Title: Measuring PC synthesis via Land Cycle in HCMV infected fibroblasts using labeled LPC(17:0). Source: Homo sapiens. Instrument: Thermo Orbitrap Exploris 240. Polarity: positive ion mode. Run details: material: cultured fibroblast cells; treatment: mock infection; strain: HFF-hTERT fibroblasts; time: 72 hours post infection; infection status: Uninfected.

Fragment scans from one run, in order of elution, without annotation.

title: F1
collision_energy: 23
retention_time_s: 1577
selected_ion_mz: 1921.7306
msms:
  176.8578: 833
  182.9606: 913
  191.4715: 868
  201.8288: 820
  222.4515: 955
  299.5944: 925
  320.1876: 897
  814.3453: 953
  1071.2493: 977
  1148.3179: 1000

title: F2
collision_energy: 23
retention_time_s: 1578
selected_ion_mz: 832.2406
msms:
  107.9667: 87
  221.0845: 267
  239.0956: 102
  281.0518: 125
  299.0625: 333
  355.0705: 1000
  359.0298: 77
  415.0341: 105
  524.8652: 79
  547.9414: 77
  777.7569: 87
  817.8881: 75

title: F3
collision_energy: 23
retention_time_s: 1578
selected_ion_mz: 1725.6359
msms:
  150.6953: 784
  161.5974: 851
  176.1776: 970
  189.6079: 974
  203.0709: 883
  215.7071: 1000
  225.2753: 824
  231.9140: 783
  245.2064: 813
  267.9005: 819
  497.6705: 824
  520.5599: 866
  1397.6093: 996

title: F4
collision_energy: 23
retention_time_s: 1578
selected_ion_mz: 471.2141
msms:
  87.0354: 119
  117.1477: 153
  147.8941: 160
  234.9616: 140
  262.3031: 150
  276.1142: 131
  471.2136: 1000

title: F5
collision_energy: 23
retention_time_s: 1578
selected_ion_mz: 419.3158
msms:
  71.6313: 932
  86.1836: 874
  87.7642: 882
  92.9968: 1000
  124.1049: 930
  140.3203: 975
  147.2037: 870
  167.4577: 861
  203.0690: 903
  206.5995: 954

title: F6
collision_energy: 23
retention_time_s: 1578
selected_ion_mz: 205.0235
msms:
  88.9783: 140
  205.0232: 1000

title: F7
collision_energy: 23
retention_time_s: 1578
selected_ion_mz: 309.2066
msms:
  107.1422: 874
  137.0718: 821
  186.1300: 870
  205.0246: 1000
  289.9379: 925

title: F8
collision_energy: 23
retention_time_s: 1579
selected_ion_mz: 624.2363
msms:
  99.0304: 873
  113.1416: 798
  124.0540: 946
  131.0592: 916
  239.0949: 999
  436.9428: 1000

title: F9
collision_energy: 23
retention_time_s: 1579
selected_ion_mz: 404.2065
msms:
  55.9875: 881
  57.0235: 845
  57.0363: 899
  75.1089: 869
  97.9712: 861
  183.1467: 956
  281.1743: 864
  333.2670: 1000

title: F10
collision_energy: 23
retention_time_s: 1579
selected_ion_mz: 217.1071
msms:
  51.9537: 129
  68.0017: 145
  151.1281: 153
  212.9946: 127
  217.1067: 1000

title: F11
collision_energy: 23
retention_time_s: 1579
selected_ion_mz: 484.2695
msms:
  74.0307: 765
  78.1078: 808
  108.8792: 1000
  133.0863: 948
  150.9583: 814
  172.8861: 777
  290.0614: 865
  302.7237: 733
  314.9134: 929
  340.7825: 740

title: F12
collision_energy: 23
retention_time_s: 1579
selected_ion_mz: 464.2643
msms:
  56.9403: 920
  72.0182: 853
  84.8722: 765
  88.9781: 1000
  111.9396: 986
  119.1182: 792
  137.8586: 892
  188.1993: 884
  268.0948: 922
  269.7819: 901
  283.8679: 904
  327.2221: 866

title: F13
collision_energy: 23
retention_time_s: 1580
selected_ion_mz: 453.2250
msms:
  117.9074: 234
  147.1713: 224
  209.7585: 231
  389.0290: 263
  453.2241: 1000

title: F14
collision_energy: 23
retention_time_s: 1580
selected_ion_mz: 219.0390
msms:
  186.2195: 244
  219.0394: 1000

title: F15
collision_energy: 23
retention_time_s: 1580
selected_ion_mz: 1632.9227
msms:
  164.3350: 871
  185.7555: 728
  188.0513: 833
  193.3376: 874
  218.3853: 739
  237.1538: 915
  386.9552: 771
  827.5347: 1000
  1419.6825: 844

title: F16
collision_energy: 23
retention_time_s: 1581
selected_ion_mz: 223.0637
msms:
  177.0456: 112
  189.1122: 108
  199.0425: 133
  217.9308: 123
  223.0639: 1000

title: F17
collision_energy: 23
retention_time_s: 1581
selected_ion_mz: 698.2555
msms:
  163.8305: 552
  202.0890: 849
  219.9447: 569
  223.1290: 510
  225.0428: 587
  227.0557: 524
  227.2473: 503
  235.7500: 549
  239.0949: 551
  295.1032: 1000
  369.1217: 580

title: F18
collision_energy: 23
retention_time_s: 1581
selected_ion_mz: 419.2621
msms:
  52.5531: 695
  57.8112: 798
  67.6612: 769
  70.3105: 745
  71.7704: 748
  77.6864: 675
  119.9418: 654
  170.2437: 697
  176.7101: 712
  205.8201: 802
  282.9042: 1000

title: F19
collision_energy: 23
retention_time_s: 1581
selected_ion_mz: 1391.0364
msms:
  328.9951: 881
  482.2050: 906
  637.3790: 833
  637.9578: 934
  742.0407: 965
  742.5326: 828
  747.0499: 833
  778.7175: 942
  987.6686: 1000

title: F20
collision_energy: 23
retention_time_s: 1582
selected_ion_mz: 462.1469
msms:
  69.0900: 869
  72.0363: 855
  258.0437: 881
  319.1346: 1000

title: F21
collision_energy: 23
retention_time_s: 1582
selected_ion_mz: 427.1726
msms:
  63.9878: 93
  84.9282: 91
  159.1627: 77
  238.2344: 86
  427.1729: 1000

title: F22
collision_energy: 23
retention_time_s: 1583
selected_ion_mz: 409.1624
msms:
  103.8918: 134
  104.9214: 161
  172.9241: 152
  368.9950: 159
  409.1623: 1000

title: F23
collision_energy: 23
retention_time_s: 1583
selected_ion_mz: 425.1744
msms:
  301.9486: 249
  380.8021: 223
  425.1747: 1000

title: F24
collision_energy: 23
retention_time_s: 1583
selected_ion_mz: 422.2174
msms:
  50.1175: 482
  50.5648: 498
  62.2321: 513
  63.1620: 485
  75.3214: 531
  93.6418: 507
  101.4329: 484
  105.3438: 605
  108.5035: 586
  126.4439: 516
  137.6204: 541
  200.2568: 521
  202.0656: 1000
  386.5092: 497

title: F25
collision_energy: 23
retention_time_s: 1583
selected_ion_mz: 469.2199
msms:
  142.1449: 199
  154.8340: 195
  469.2210: 1000

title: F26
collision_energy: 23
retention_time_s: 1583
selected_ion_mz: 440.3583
msms:
  68.1246: 1000
  76.2319: 941
  141.5063: 943
  188.1136: 889
  193.3934: 933
  335.0833: 938

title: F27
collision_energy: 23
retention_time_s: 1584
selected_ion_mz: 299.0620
msms:
  75.9963: 401
  84.9685: 383
  225.1270: 1000
  299.0631: 522

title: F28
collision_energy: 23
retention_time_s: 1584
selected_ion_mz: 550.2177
msms:
  81.9940: 933
  108.0483: 807
  163.8189: 916
  187.8416: 787
  197.9256: 945
  499.8003: 1000

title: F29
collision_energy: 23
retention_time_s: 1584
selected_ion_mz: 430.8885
msms:
  92.1196: 365
  154.0619: 428
  181.1641: 454
  203.0692: 417
  264.9715: 448
  293.7388: 458
  343.0155: 482
  344.7866: 461
  359.0290: 469
  361.0255: 1000

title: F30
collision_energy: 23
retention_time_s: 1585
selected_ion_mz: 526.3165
msms:
  64.9028: 954
  91.8828: 918
  163.9474: 1000
  205.0467: 813
  341.6863: 862

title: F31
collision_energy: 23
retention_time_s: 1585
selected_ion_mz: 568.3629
msms:
  62.7880: 927
  74.2745: 1000
  86.1525: 856
  104.8354: 927
  122.8427: 876
  128.0430: 982
  205.6383: 956
  229.5345: 823
  427.1461: 959

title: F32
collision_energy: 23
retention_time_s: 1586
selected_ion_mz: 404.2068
msms:
  124.1520: 778
  194.2002: 1000
  333.2135: 797
  340.6756: 789

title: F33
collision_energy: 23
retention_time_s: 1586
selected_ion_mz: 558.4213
msms:
  133.0861: 1000
  167.9291: 752
  199.1837: 661
  243.9379: 733
  246.7785: 886
  274.3019: 608
  330.0914: 739
  394.1346: 757
  403.8648: 783

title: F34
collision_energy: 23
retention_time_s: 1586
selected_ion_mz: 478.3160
msms:
  55.9375: 800
  74.2875: 736
  89.2151: 764
  91.9575: 740
  199.3562: 776
  217.4102: 698
  313.0960: 1000

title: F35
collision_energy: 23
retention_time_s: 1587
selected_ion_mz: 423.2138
msms:
  60.0057: 31
  118.8438: 28
  278.9301: 35
  295.7593: 32
  423.2140: 1000

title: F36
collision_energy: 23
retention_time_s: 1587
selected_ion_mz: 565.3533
msms:
  64.8897: 849
  142.0313: 903
  208.2206: 824
  232.9480: 859
  337.3922: 1000
  504.1611: 962
  508.9155: 875

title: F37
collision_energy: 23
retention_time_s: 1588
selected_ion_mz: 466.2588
msms:
  275.9494: 958
  370.1517: 943
  425.6988: 1000

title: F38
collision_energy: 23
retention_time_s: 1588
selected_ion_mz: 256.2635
msms:
  256.1850: 9
  256.2633: 1000

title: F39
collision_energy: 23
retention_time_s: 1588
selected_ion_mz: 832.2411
msms:
  107.9668: 112
  221.0847: 167
  225.0417: 111
  239.0958: 156
  274.8156: 98
  281.0513: 117
  299.0623: 217
  355.0704: 1000
  415.0378: 235
  429.0893: 184
  445.7123: 112
  564.3951: 123

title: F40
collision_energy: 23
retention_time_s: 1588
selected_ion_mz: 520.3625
msms:
  59.0266: 762
  60.9048: 893
  200.0475: 852
  343.6899: 941
  356.1767: 1000

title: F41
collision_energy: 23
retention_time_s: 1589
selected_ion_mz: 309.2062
msms:
  115.9651: 681
  163.0667: 612
  232.0856: 761
  309.2059: 1000

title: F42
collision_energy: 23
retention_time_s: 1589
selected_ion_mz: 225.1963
msms:
  76.9805: 93
  198.8691: 102
  218.8454: 99
  225.1963: 1000

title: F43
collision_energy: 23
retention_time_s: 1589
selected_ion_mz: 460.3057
msms:
  58.0731: 808
  145.1026: 864
  333.3776: 932
  373.8330: 792
  395.2902: 1000

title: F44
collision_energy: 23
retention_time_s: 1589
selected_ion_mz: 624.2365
msms:
  88.0513: 758
  173.7875: 713
  190.7936: 731
  358.7996: 1000
  375.6966: 770
  443.0860: 781
  455.4824: 943

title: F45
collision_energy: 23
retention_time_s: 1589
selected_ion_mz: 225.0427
msms:
  65.9298: 201
  100.0127: 256
  150.0871: 230
  201.2590: 212
  225.0435: 1000

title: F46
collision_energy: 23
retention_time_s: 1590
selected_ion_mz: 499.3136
msms:
  53.0998: 726
  74.9270: 866
  81.1256: 917
  84.3332: 817
  89.7834: 822
  98.5647: 859
  125.6789: 897
  129.6711: 974
  242.5957: 1000
  378.7666: 828

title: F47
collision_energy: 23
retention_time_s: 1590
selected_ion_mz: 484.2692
msms:
  65.0616: 99
  129.9643: 86
  133.0858: 134
  176.0084: 92
  434.6557: 104
  442.7239: 91
  467.3608: 147
  484.2752: 1000

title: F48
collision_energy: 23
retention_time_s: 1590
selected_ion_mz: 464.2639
msms:
  63.7171: 784
  69.2090: 1000
  81.2063: 726
  161.8943: 792
  310.6187: 776
  432.5727: 803
  449.7847: 802

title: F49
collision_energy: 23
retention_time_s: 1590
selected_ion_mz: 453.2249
msms:
  75.9014: 73
  81.1045: 80
  89.8785: 75
  253.9435: 78
  257.8560: 74
  453.2252: 1000

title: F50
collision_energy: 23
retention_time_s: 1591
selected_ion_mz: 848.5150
msms:
  89.0597: 1000
  89.9401: 507
  133.0858: 922
  170.8259: 449
  177.1117: 543

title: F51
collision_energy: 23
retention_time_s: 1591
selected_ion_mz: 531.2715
msms:
  56.9212: 55
  80.9027: 52
  81.0015: 60
  127.8291: 68
  207.1493: 64
  232.9669: 52
  316.0807: 68
  330.7988: 60
  442.1662: 68
  531.2716: 1000

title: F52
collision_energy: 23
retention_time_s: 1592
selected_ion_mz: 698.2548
msms:
  79.0122: 582
  113.0692: 607
  143.1012: 526
  186.9752: 534
  202.0889: 967
  221.0838: 723
  239.0947: 923
  295.1039: 1000
  300.1297: 611
  369.1220: 811
  386.4644: 644
  540.1699: 662

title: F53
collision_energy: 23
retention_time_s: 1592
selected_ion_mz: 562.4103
msms:
  82.9883: 782
  124.1048: 779
  130.9176: 855
  229.1726: 773
  369.9224: 1000
  378.3322: 782

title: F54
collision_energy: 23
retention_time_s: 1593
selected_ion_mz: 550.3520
msms:
  58.9306: 499
  67.9682: 572
  75.8794: 485
  90.9280: 584
  91.9019: 480
  202.0656: 1000
  285.8571: 600
  303.3481: 596
  333.1729: 512
  366.1329: 659
  484.8218: 645

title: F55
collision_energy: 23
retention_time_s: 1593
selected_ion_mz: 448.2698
msms:
  87.0486: 850
  160.8687: 816
  190.7944: 926
  216.7823: 788
  289.7720: 883
  324.7301: 1000

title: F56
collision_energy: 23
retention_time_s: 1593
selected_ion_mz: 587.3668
msms:
  65.9782: 692
  89.0598: 1000
  101.0927: 697
  155.1675: 726
  177.1124: 911
  199.8282: 692
  216.9723: 715
  264.7387: 735
  485.0710: 584
  536.5362: 724
  570.4352: 773
  581.5268: 787

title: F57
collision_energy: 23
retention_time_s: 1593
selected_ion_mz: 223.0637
msms:
  72.1029: 67
  79.9682: 72
  89.8818: 78
  90.9899: 75
  96.9523: 68
  164.0424: 80
  223.0637: 1000

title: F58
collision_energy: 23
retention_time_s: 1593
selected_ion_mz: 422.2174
msms:
  51.0018: 695
  94.9449: 730
  95.1022: 730
  148.0359: 671
  154.2020: 745
  183.0480: 734
  203.0973: 697
  208.9636: 849
  362.1562: 1000
  368.3301: 831

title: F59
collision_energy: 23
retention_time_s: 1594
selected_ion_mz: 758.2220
msms:
  149.0451: 112
  167.0557: 127
  221.0851: 138
  225.0432: 134
  239.0950: 275
  281.0508: 314
  295.1037: 131
  299.0617: 1000
  341.0194: 87
  355.0697: 452
  359.0282: 373
  415.0363: 468
  429.0887: 653
  503.1070: 563

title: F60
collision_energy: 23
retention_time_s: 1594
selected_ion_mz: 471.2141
msms:
  50.2822: 51
  55.5331: 42
  69.1928: 54
  78.5572: 46
  107.6789: 39
  114.4753: 40
  197.2836: 40
  434.6289: 56
  471.2134: 1000
